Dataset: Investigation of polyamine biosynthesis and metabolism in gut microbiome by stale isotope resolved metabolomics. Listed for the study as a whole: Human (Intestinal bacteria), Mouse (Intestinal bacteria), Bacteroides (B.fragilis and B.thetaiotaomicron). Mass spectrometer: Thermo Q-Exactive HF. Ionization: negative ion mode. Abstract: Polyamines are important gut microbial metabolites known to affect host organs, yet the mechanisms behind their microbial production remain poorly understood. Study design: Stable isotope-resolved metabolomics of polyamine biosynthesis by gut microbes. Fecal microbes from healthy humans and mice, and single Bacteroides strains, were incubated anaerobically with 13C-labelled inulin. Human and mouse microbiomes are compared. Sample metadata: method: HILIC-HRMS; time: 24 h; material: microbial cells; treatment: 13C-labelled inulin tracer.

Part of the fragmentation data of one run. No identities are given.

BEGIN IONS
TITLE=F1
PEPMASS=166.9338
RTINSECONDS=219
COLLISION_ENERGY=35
68.9936 999
END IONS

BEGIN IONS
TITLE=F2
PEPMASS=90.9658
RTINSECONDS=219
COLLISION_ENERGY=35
56.9785 117
58.9941 217
59.9655 25
63.9426 100
64.9504 91
74.9886 570
75.9602 31
88.9502 92
90.9659 999
END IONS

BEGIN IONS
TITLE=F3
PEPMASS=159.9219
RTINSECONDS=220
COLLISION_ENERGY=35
79.9551 999
81.9509 73
END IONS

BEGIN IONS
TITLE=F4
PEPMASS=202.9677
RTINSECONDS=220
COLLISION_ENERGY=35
75.3776 596
120.6298 630
127.0380 731
173.0909 999
END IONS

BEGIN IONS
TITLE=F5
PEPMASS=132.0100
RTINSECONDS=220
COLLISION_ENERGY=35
63.9426 43
64.9502 100
71.0115 112
87.0062 48
115.9184 999
116.9184 115
132.0103 596
END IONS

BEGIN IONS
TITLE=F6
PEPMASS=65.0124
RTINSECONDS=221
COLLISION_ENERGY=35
63.9905 35
64.0046 11
64.9504 7
65.0124 999
END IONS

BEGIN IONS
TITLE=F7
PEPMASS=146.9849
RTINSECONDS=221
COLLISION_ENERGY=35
68.9936 296
99.9235 14
102.0537 168
103.0569 35
104.0604 29
128.0330 98
130.0393 21
146.9850 999
END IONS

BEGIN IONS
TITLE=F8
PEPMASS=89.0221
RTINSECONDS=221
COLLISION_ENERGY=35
56.9784 38
60.9733 24
71.0116 31
77.8979 6
87.0066 27
89.0221 999
END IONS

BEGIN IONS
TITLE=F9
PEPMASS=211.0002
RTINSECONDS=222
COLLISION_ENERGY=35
64.9681 74
68.9936 999
113.9993 46
140.9991 54
147.9872 44
148.1108 73
166.0520 73
166.9914 543
167.9944 52
END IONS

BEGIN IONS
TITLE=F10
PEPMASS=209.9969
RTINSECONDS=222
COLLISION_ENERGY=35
53.0027 63
68.9936 999
103.9691 84
166.9909 610
END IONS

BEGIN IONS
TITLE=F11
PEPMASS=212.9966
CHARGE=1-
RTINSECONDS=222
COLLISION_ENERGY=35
68.9936 100
95.9142 50
134.0045 999
149.9995 198
166.9911 75
END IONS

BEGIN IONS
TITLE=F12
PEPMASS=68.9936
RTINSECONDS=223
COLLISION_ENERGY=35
68.9936 999
69.0396 8
END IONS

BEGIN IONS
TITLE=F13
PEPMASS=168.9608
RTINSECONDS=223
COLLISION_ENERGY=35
68.9936 999
69.9969 420
80.9629 246
END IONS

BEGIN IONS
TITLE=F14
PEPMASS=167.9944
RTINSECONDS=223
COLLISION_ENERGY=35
68.9936 999
END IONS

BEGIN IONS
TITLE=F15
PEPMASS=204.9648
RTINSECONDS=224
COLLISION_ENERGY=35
52.0022 629
79.9552 598
80.9627 597
86.0220 923
88.1002 726
100.1063 694
108.0432 999
158.0974 734
174.0938 717
END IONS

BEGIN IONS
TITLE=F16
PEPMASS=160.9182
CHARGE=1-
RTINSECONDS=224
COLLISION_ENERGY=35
79.9551 999
81.9509 354
160.9180 112
END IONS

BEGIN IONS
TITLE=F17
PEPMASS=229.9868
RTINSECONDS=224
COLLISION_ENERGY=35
61.9863 999
95.9144 102
95.9499 105
116.0692 61
130.0850 127
143.1166 57
149.0158 163
149.9995 397
151.0742 57
187.1058 192
END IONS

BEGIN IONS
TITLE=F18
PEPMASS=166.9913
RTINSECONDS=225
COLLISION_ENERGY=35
68.9936 999
166.9912 52
END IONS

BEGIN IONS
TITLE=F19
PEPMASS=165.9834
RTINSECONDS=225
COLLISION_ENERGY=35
68.9936 999
END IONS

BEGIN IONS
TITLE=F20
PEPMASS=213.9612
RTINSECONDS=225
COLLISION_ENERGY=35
68.9935 42
134.0046 999
135.0080 69
149.9994 194
166.9916 48
213.9614 903
END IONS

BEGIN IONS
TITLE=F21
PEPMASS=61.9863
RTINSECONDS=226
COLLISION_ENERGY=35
60.9911 32
61.9863 999
END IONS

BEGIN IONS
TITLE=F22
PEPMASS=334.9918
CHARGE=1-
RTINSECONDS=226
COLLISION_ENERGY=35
68.9936 999
166.9912 968
END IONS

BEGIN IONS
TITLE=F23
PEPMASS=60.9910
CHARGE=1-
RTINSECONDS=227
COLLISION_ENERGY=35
60.9911 999
61.0185 14
END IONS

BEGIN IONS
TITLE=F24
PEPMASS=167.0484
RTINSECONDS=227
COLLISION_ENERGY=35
68.9936 999
END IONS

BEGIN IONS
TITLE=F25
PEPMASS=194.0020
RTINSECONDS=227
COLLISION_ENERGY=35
55.9743 162
68.9935 999
80.9628 239
114.9653 221
166.9910 274
END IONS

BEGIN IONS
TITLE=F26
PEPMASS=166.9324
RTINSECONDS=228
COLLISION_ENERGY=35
68.9936 999
END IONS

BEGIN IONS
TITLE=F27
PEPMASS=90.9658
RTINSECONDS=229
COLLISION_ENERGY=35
56.9784 116
58.9941 235
63.9426 100
64.9504 71
74.9885 221
75.9598 19
88.9502 86
90.9659 999
END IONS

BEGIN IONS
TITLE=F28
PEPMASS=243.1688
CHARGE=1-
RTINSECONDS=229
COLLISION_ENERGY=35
82.0641 24
129.1008 59
130.0849 508
131.0885 21
182.1524 48
199.1791 493
200.1827 50
226.1175 25
236.0137 32
243.1689 999
END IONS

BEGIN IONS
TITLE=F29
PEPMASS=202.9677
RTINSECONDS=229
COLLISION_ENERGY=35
50.8389 670
60.3395 687
75.8708 808
82.3824 727
83.7103 692
95.9094 815
153.8028 870
173.0903 999
182.4167 821
END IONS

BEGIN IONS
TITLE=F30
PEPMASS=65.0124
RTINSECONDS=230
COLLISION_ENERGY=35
63.9905 43
64.0046 13
64.9504 11
65.0124 999
END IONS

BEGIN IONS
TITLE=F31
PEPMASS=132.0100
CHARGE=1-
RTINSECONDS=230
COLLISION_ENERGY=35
56.9784 48
63.9425 93
64.9505 41
71.0116 111
87.0064 56
115.9183 999
116.9185 40
132.0101 624
END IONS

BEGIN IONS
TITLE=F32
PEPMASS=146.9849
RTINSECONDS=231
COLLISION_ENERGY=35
68.9936 341
102.0537 88
104.0602 17
128.0329 40
146.9850 999
END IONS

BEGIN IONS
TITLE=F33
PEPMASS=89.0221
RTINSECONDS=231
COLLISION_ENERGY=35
54.9247 12
56.9784 56
71.0117 15
89.0221 999
END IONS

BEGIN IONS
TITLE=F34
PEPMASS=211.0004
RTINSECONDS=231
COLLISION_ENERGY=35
68.9936 999
166.9910 498
END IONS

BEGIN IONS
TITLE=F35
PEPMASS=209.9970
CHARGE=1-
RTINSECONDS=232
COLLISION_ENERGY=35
68.9937 999
94.9396 108
102.9243 105
166.9911 881
END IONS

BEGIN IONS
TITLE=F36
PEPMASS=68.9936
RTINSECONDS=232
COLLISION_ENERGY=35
65.0703 5
68.9936 999
END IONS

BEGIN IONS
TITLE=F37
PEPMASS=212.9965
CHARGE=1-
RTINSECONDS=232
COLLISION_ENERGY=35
68.9935 137
95.9145 63
134.0045 999
149.9995 161
166.9910 92
END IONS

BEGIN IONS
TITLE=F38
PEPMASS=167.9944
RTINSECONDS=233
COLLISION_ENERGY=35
68.9936 999
END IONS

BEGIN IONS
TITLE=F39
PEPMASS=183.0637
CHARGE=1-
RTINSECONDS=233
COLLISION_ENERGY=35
112.9831 41
139.0740 999
140.0774 93
183.0637 680
END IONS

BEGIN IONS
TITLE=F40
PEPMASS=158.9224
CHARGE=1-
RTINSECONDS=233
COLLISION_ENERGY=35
79.9551 999
158.9224 98
END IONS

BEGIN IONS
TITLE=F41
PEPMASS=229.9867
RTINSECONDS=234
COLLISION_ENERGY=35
61.9863 999
79.9551 282
95.9145 124
116.0693 212
122.9379 42
130.0849 109
150.0001 123
150.0536 111
185.1633 210
187.1064 120
END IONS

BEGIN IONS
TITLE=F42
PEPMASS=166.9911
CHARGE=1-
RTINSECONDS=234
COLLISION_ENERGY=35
68.9936 999
166.9911 58
END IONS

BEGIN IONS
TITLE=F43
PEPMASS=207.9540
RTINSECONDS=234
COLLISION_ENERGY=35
66.0328 106
100.0203 999
101.0240 49
129.9766 452
163.9643 139
END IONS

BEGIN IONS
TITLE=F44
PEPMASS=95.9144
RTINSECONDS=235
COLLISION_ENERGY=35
76.9678 21
79.9551 6
95.9144 999
END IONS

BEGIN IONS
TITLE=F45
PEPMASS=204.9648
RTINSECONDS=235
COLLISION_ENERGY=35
80.9628 999
88.0402 899
150.1127 901
END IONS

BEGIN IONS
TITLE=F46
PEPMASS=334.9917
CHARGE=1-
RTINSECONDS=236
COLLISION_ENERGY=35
68.9936 999
166.9912 852
END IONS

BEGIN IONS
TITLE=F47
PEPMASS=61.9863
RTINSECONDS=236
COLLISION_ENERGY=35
60.9911 23
61.9863 999
END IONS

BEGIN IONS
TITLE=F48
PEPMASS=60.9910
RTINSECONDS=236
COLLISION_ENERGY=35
60.9910 999
61.0185 30
END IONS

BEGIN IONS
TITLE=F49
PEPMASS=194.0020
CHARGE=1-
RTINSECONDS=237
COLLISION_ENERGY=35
56.2836 549
67.7436 552
68.9935 999
77.0095 619
78.3686 582
82.7886 581
104.5595 690
159.6772 630
166.9913 851
END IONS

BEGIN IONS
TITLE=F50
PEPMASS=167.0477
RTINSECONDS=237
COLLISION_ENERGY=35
68.9936 999
END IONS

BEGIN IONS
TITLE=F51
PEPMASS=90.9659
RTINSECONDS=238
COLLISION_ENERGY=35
56.9785 107
58.9941 222
63.9426 134
64.9504 82
74.9885 37
88.9502 98
90.9659 999
END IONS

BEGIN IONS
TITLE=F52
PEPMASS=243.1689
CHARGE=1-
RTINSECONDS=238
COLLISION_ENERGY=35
82.0637 36
129.1008 65
130.0849 607
182.1530 57
199.1792 576
200.1827 68
243.1689 999
END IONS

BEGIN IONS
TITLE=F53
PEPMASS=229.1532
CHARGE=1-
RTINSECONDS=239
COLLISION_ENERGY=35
61.9862 82
79.9550 55
116.0693 463
129.1007 26
130.0849 124
168.1372 28
185.1634 621
186.1674 68
229.1532 999
END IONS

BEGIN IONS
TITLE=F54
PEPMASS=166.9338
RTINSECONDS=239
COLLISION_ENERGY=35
68.9936 999
END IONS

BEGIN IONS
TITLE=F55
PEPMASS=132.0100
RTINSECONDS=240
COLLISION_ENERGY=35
56.9784 482
63.9424 107
71.0116 136
72.9909 76
85.0636 240
87.0065 138
87.0426 44
115.9184 999
116.9185 97
132.0101 879
END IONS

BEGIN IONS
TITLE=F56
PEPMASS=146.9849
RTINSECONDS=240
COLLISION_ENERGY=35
68.9936 342
102.0537 58
128.0329 27
146.9850 999
END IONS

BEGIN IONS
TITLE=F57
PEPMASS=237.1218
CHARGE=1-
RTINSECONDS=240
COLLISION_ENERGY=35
96.9577 123
110.0585 5
137.0694 11
150.1263 20
191.1171 8
193.1321 118
193.1904 9
194.1174 6
194.1356 14
237.1220 999
END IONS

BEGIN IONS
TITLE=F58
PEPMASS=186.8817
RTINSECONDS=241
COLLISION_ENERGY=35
58.9939 79
74.0225 182
88.0382 226
95.9144 999
116.0692 161
122.9379 393
126.0898 120
130.0850 138
143.1165 916
144.0428 61
END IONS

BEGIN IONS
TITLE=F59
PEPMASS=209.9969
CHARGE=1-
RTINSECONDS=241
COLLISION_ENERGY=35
51.3621 153
57.1533 168
68.9936 999
71.3497 215
72.9364 208
80.8129 176
85.8459 181
102.6245 207
129.6510 200
166.9916 873
END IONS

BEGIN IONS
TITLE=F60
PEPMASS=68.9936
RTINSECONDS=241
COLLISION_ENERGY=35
68.9936 999
END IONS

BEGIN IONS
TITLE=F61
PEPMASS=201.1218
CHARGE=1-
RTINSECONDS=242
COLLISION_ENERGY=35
87.0541 42
88.0381 468
89.0413 21
90.9657 23
129.1008 31
130.0850 140
140.1057 59
157.1321 470
158.1358 62
201.1219 999
END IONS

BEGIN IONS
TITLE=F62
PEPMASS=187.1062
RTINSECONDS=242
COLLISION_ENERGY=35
74.0225 125
88.0381 134
95.9145 142
116.0693 112
122.9376 62
126.0901 67
130.0849 120
143.1165 671
144.1201 51
187.1064 999
END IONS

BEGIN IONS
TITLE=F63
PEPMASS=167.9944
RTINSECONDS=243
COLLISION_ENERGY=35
68.9936 999
END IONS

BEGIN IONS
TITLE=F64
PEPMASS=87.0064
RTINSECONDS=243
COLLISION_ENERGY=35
57.9735 72
58.9939 84
59.0117 80
87.0065 999
END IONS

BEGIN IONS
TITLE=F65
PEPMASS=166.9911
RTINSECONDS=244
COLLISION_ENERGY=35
68.9936 999
166.9912 48
END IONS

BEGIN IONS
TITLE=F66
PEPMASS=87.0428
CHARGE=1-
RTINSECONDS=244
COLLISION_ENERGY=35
69.7964 12
69.8181 11
77.0395 10
87.0429 999
END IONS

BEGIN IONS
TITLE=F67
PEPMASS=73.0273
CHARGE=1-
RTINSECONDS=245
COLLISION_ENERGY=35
50.9057 5
51.0003 5
73.0273 999
END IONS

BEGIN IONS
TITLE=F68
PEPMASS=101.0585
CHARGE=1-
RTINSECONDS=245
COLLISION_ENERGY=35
51.0707 6
57.0325 11
73.0095 11
101.0585 999
END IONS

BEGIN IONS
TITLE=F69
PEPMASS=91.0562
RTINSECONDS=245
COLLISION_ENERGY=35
56.9783 14
58.0496 11
58.9939 64
62.9038 11
63.9425 24
64.9504 15
74.9886 180
91.0563 999
END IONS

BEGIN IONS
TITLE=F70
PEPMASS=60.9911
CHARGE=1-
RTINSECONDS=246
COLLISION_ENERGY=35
60.9911 999
61.0185 67
END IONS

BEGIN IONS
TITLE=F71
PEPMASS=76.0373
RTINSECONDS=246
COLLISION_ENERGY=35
75.0340 999
76.0373 629
END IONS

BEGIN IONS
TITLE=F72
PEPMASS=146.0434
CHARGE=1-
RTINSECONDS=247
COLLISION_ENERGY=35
102.0537 999
103.0570 56
128.0329 478
146.0434 329
END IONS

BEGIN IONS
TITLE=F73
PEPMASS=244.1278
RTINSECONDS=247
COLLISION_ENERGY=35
58.0278 171
70.0277 236
96.0068 350
113.0331 174
114.0173 524
129.1009 999
130.0849 559
141.1010 171
226.1172 940
244.1280 498
END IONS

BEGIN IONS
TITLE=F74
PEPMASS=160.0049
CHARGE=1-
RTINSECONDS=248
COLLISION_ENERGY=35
70.0277 594
72.9732 74
115.0472 42
116.0151 999
117.0184 40
160.0049 172
END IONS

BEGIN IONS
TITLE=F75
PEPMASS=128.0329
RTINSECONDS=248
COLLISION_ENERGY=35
63.9602 25
79.9551 318
80.9630 298
82.0276 15
82.9587 20
83.9891 20
84.0435 15
85.0273 118
101.0220 32
128.0329 999
END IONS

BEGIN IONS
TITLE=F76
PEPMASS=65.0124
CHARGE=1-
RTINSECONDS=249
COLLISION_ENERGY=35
64.0045 16
64.9504 5
65.0124 999
END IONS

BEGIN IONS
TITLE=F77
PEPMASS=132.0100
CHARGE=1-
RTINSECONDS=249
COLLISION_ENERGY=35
57.0228 28
71.0115 54
87.0064 62
132.0101 999
END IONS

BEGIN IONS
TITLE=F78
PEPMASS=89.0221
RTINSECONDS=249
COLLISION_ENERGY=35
71.0115 33
87.0065 12
89.0221 999
END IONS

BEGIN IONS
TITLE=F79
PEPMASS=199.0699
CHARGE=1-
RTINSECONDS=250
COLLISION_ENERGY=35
82.0276 230
84.0432 55
88.0381 225
99.0540 222
127.0490 168
127.0852 53
155.0800 999
156.0844 66
199.0699 975
END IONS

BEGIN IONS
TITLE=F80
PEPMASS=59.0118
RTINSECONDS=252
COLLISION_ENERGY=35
57.9737 83
59.0118 999
END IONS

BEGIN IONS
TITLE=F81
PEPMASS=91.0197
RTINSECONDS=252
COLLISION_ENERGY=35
59.9651 50
74.9886 999
75.9600 43
75.9880 41
91.0198 236
END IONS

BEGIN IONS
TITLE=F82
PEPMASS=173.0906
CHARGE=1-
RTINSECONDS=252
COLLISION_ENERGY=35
58.0278 79
59.0117 44
73.0386 227
88.0381 178
116.0693 804
128.0483 55
129.1009 999
130.0638 689
130.1042 78
173.0907 915
END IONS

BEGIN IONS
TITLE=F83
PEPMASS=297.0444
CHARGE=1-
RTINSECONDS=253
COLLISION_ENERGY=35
74.9885 45
149.0071 992
150.0070 66
223.0260 48
264.9821 579
265.9823 105
281.0132 276
282.0154 73
282.9929 90
297.0446 999
END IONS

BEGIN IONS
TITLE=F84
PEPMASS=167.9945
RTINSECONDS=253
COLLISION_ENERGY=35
68.9936 999
END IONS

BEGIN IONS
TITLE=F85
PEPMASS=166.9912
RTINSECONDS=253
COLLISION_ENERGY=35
68.9936 999
166.9912 45
END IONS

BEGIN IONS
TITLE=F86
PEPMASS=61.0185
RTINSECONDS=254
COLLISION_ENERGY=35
60.9911 999
61.0185 72
END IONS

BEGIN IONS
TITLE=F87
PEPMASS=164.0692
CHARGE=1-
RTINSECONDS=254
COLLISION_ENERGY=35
72.0069 325
147.0427 999
148.0459 107
149.0070 599
164.0692 598
END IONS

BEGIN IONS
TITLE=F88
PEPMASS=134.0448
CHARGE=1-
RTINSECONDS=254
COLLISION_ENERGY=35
91.0481 10
92.0231 22
107.0339 120
108.0373 14
134.0448 999
END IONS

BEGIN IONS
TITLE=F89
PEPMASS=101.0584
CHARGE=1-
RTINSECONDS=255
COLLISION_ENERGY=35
56.9938 62
57.0324 8
60.9911 29
101.0585 999
END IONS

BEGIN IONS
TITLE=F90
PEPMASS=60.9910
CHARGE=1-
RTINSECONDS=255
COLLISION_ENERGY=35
60.9911 999
61.0185 71
END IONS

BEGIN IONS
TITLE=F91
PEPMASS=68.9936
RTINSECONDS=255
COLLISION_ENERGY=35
50.0017 6
68.9936 999
END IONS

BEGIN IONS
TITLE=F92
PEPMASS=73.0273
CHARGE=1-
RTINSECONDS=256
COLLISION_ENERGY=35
57.9915 17
58.0722 10
73.0273 999
END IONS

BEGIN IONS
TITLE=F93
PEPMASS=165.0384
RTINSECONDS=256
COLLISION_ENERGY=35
72.0069 175
74.9884 41
79.9551 57
92.9989 40
147.0427 528
148.0460 91
149.0071 999
150.0066 114
165.0386 200
END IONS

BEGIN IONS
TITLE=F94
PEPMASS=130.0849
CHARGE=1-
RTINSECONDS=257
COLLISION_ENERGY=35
129.0897 7
130.0389 7
130.0643 8
130.0849 999
END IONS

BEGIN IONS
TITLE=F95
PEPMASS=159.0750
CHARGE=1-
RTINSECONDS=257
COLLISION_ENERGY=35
70.0277 77
72.0433 48
74.0226 99
87.0540 98
88.0381 744
98.0589 98
115.0853 512
116.0153 66
116.0332 47
159.0751 999
END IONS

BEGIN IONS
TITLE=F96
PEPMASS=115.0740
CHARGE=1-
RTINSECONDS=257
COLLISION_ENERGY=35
59.0117 16
71.0117 154
72.0431 17
74.0225 20
83.0115 229
84.0147 11
88.0381 39
98.0224 19
115.0740 999
END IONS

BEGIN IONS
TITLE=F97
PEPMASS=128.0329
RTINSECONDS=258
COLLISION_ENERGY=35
61.0439 6
63.9651 5
77.0274 6
82.0275 31
83.9889 41
123.9081 7
128.0329 999
END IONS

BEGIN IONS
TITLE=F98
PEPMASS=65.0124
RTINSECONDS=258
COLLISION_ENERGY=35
63.9905 5
64.0046 17
65.0124 999
END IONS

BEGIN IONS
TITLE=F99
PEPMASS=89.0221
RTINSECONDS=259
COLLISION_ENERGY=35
71.0117 17
87.0066 16
89.0221 999
END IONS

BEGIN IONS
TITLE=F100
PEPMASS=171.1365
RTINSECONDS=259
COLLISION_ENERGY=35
78.9568 190
84.0430 17
96.9575 20
127.0740 53
128.0327 9
128.0689 8
171.1365 999
END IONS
